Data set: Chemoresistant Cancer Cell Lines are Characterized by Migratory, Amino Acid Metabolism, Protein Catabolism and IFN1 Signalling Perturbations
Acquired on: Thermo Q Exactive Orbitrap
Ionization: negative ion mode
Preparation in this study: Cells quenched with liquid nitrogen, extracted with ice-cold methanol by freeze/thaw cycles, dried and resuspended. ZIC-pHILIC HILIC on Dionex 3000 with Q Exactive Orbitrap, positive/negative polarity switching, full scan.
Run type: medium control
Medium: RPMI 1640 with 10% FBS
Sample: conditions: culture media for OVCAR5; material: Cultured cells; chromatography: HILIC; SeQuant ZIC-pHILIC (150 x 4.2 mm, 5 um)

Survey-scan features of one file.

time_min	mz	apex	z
17.49	89.0242	3.1e6	-
17.63	89.0242	3.0e6	-
17.73	332.6595	9.3e6	-
17.73	89.0242	3.1e6	-
17.78	89.0247	2.6e6	-
18.05	89.0242	2.6e6	-
18.10	96.9694	9.4e6	-
18.14	96.9694	8.4e6	-
18.19	114.9015	1.8e7	-
18.19	334.6570	5.6e6	-
18.19	118.8967	3.2e6	-
18.37	116.8993	1.3e7	-
18.37	216.7952	4.4e6	-
18.39	214.7976	7.6e6	-
18.39	212.7999	4.9e6	-
18.40	296.7625	9.9e6	-
18.40	328.6643	3.3e6	-
18.49	96.9694	7.0e6	-
18.58	199.9690	7.6e6	1
18.63	96.9694	6.5e6	-
18.72	288.9178	6.4e6	1
18.75	191.0194	1.3e8	1
18.75	111.0085	2.6e6	1
18.77	288.9866	9.0e6	1
18.77	173.0088	6.6e6	1
18.81	205.8320	3.0e7	-
18.81	207.8298	1.2e7	-
18.84	194.9271	5.2e7	-
18.84	96.9598	2.7e7	-
18.84	203.8341	2.5e7	-
18.84	196.9230	4.7e6	-
18.86	292.7667	9.7e6	-
18.87	294.7646	1.6e7	-
18.87	298.7604	2.9e6	-
18.89	89.0241	2.7e6	-
19.16	96.9695	5.8e6	-
19.37	96.9694	5.4e6	-
19.47	96.9695	5.4e6	-
19.57	96.9695	5.3e6	-
19.80	96.9694	4.8e6	-
